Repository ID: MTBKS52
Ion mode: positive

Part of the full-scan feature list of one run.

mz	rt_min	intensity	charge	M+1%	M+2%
135.947	0.04	1.0e1	-	-	-
102.017	0.07	1.4e1	-	-	-
117.944	0.08	2.2e1	-	-	-
114.972	0.09	1.2e1	-	-	-
107.959	0.10	6.1e0	-	-	-
154.975	0.12	7.1e0	-	-	-
159.966	0.13	1.0e1	-	-	-
118.949	0.13	9.1e0	-	-	-
158.006	0.14	2.2e1	-	-	-
118.943	0.18	7.0e0	-	-	-
135.948	0.19	1.2e1	-	-	-
186.954	0.21	2.4e1	-	-	-
139.973	0.21	1.4e1	-	-	-
184.979	0.21	6.2e0	-	-	-
145.935	0.22	2.8e1	-	-	-
142.967	0.24	2.1e1	-	-	-
195.912	0.25	1.6e1	-	-	-
130.009	0.25	1.1e1	-	-	-
102.020	0.26	1.5e1	-	-	-
159.968	0.28	9.1e0	-	-	-
258.882	0.30	1.3e1	-	-	-
241.879	0.30	8.1e0	-	-	-
143.960	0.32	2.8e1	-	-	-
142.970	0.35	1.5e1	-	-	-
208.937	0.36	8.1e0	-	-	-
241.883	0.36	1.0e1	-	-	-
107.956	0.37	7.1e0	-	-	-
143.964	0.38	1.5e1	-	-	-
102.023	0.38	7.1e0	-	-	-
112.957	0.39	8.8e0	-	-	-
130.007	0.40	1.1e1	-	-	-
135.945	0.40	1.0e1	-	-	-
184.973	0.40	9.3e0	-	-	-
135.951	0.44	1.1e1	-	-	-
145.934	0.46	2.4e1	-	-	-
102.019	0.46	1.5e1	-	-	-
139.969	0.47	1.7e1	-	-	-
107.963	0.47	6.1e0	-	-	-
135.946	0.49	1.4e1	-	-	-
115.970	0.49	8.1e0	-	-	-
114.973	0.50	1.1e1	-	-	-
128.955	0.51	4.1e1	-	-	-
143.963	0.51	2.6e1	-	-	-
118.943	0.51	1.4e1	-	-	-
186.955	0.52	2.5e1	-	-	-
130.014	0.52	1.4e1	-	-	-
111.975	0.52	7.1e0	-	-	-
130.970	0.54	3.6e1	-	-	-
135.952	0.56	1.0e1	-	-	-
241.881	0.56	7.2e0	-	-	-
154.968	0.57	1.0e1	-	-	-
117.941	0.58	2.3e1	-	-	-
159.963	0.58	7.1e0	-	-	-
258.884	0.60	1.4e1	-	-	-
107.960	0.60	8.1e0	-	-	-
158.004	0.61	2.4e1	-	-	-
107.954	0.61	8.1e0	-	-	-
145.939	0.62	2.6e1	-	-	-
142.964	0.63	1.3e1	-	-	-
281.050	0.63	6.1e0	-	-	-
186.958	0.65	2.7e1	-	-	-
142.969	0.65	1.1e1	-	-	-
179.072	0.65	6.1e0	-	-	-
152.039	0.69	2.6e1	-	-	-
484.822	0.69	1.1e1	-	-	-
415.857	0.70	5.7e1	-	-	-
642.833	0.70	5.2e1	-	-	-
181.991	0.70	6.1e0	-	-	-
355.926	0.70	6.1e0	-	-	-
383.911	0.71	5.5e1	-	-	-
444.804	0.71	4.8e1	-	-	-
129.031	0.71	4.4e1	-	-	-
270.940	0.71	4.4e1	-	-	-
296.934	0.71	4.2e1	-	-	-
441.847	0.71	3.0e1	-	-	-
133.002	0.71	2.9e1	-	-	-
105.010	0.71	2.8e1	-	-	-
203.918	0.71	2.0e1	-	-	-
671.795	0.72	5.5e1	-	-	-
215.913	0.72	3.9e1	-	-	-
526.875	0.72	2.9e1	-	-	-
700.751	0.72	2.6e1	-	-	-
100.031	0.73	3.9e1	-	-	-
117.949	0.73	2.9e1	-	-	-
245.861	0.73	1.8e1	-	-	-
158.959	0.74	1.9e1	-	-	-
100.939	0.74	7.1e0	-	-	-
989.465	0.78	5.8e1	-	-	-
1218.334	0.78	5.7e1	-	-	-
1182.362	0.78	5.7e1	-	-	-
782.576	0.78	4.5e1	-	-	-
1099.421	0.78	3.4e1	-	-	-
1292.283	0.79	5.9e1	-	-	-
1076.406	0.79	5.3e1	-	-	-
1252.320	0.79	4.9e1	-	-	-
1270.309	0.79	4.6e1	-	-	-
1192.349	0.79	4.3e1	-	-	-
1840.028	0.79	4.1e1	-	-	-
1382.248	0.79	4.1e1	-	-	-
1386.264	0.79	3.9e1	-	-	-
1326.271	0.79	3.8e1	1	103	-
988.482	0.79	3.8e1	-	-	-
1072.407	0.79	3.8e1	-	-	-
1274.303	0.79	3.8e1	-	-	-
938.484	0.79	3.7e1	-	-	-
1534.154	0.79	3.1e1	-	-	-
210.879	0.79	5.9e1	-	-	-
1294.271	0.79	5.1e1	-	-	-
1384.249	0.79	4.6e1	-	-	-
1088.395	0.79	4.3e1	-	-	-
1102.395	0.79	3.6e1	-	-	-
448.733	0.80	5.9e1	-	-	-
176.892	0.83	3.3e1	-	-	-
298.982	0.84	4.3e1	-	-	-
109.033	0.85	1.2e1	-	-	-
186.018	0.85	3.9e1	-	-	-
118.089	0.87	5.6e1	-	-	-
252.967	0.87	2.5e1	-	-	-
130.973	0.87	1.4e1	-	-	-
388.884	0.88	1.6e1	-	-	-
161.092	0.92	5.8e1	-	-	-
134.046	0.93	4.5e1	-	-	-
1125.224	0.94	4.2e1	-	-	-
1189.334	0.94	3.8e1	-	-	-
360.132	0.94	3.7e1	-	-	-
115.045	0.94	3.5e1	-	-	-
189.039	0.94	3.0e1	-	-	-
476.139	0.95	5.8e1	-	-	-
133.065	0.95	4.5e1	-	-	-
112.053	0.95	3.5e1	-	-	-
305.131	0.95	1.8e1	-	-	-
219.092	0.96	2.9e1	-	-	-
838.078	0.96	2.4e1	-	-	-
146.093	0.96	4.8e1	-	-	-
776.051	0.96	3.7e1	-	-	-
531.031	0.97	4.0e1	-	-	-
553.021	0.97	2.9e1	-	-	-
133.060	0.98	3.0e1	-	-	-
516.979	0.99	5.8e1	-	-	-
432.991	0.99	2.5e1	-	-	-
148.062	1.00	5.8e1	-	-	-
102.057	1.00	1.4e1	-	-	-
460.177	1.01	4.4e1	-	-	-
494.989	1.01	4.3e1	-	-	-
159.950	1.01	8.6e0	-	-	-
157.011	1.02	3.3e1	-	-	-
241.922	1.04	1.2e1	-	-	-
115.047	1.05	1.8e1	-	-	-
496.991	1.05	5.9e0	-	-	-
275.984	1.06	2.6e1	-	-	-
393.976	1.06	2.5e1	-	-	-
286.922	1.06	1.6e1	-	-	-
109.031	1.06	6.1e0	-	-	-
128.955	1.07	1.5e1	-	-	-
177.954	1.07	1.3e1	-	-	-
281.040	1.07	1.0e1	-	-	-
394.974	1.07	1.6e1	-	-	-
131.035	1.07	1.1e1	-	-	-
157.015	1.08	3.1e1	-	-	-
143.039	1.08	1.3e1	-	-	-
171.020	1.09	5.9e0	-	-	-
357.914	1.10	7.4e0	-	-	-
183.961	1.10	6.1e0	-	-	-
322.957	1.11	4.5e1	-	-	-
334.959	1.11	3.7e1	-	-	-
321.954	1.11	3.6e1	-	-	-
543.088	1.11	2.6e1	-	-	-
113.970	1.11	2.0e1	-	-	-
210.931	1.11	8.1e0	-	-	-
183.977	1.11	6.1e0	-	-	-
348.054	1.12	2.0e1	-	-	-
205.949	1.12	2.8e1	-	-	-
361.969	1.13	1.1e1	-	-	-
362.984	1.14	2.6e1	-	-	-
158.966	1.15	2.3e1	-	-	-
130.053	1.15	1.9e1	-	-	-
148.065	1.16	3.0e1	-	-	-
189.041	1.20	2.0e1	-	-	-
134.045	1.20	1.0e1	-	-	-
233.986	1.20	7.1e0	-	-	-
133.064	1.21	1.0e1	-	-	-
101.027	1.21	8.1e0	-	-	-
219.092	1.21	5.5e0	-	-	-
128.960	1.22	2.4e1	-	-	-
245.101	1.23	6.1e0	-	-	-
114.981	1.23	1.4e1	-	-	-
169.983	1.23	9.1e0	-	-	-
128.954	1.24	2.6e1	-	-	-
127.042	1.24	1.3e1	-	-	-
143.959	1.25	1.6e1	-	-	-
231.969	1.25	6.1e0	-	-	-
247.033	1.26	2.1e1	-	-	-
141.963	1.27	5.3e1	-	-	-
158.964	1.27	3.3e1	-	-	-
216.990	1.27	6.2e0	-	-	-
494.978	1.27	6.1e0	-	-	-
115.044	1.29	1.8e1	-	-	-
119.097	1.29	8.0e0	-	-	-
136.063	1.30	3.3e1	-	-	-
203.044	1.30	7.1e0	-	-	-
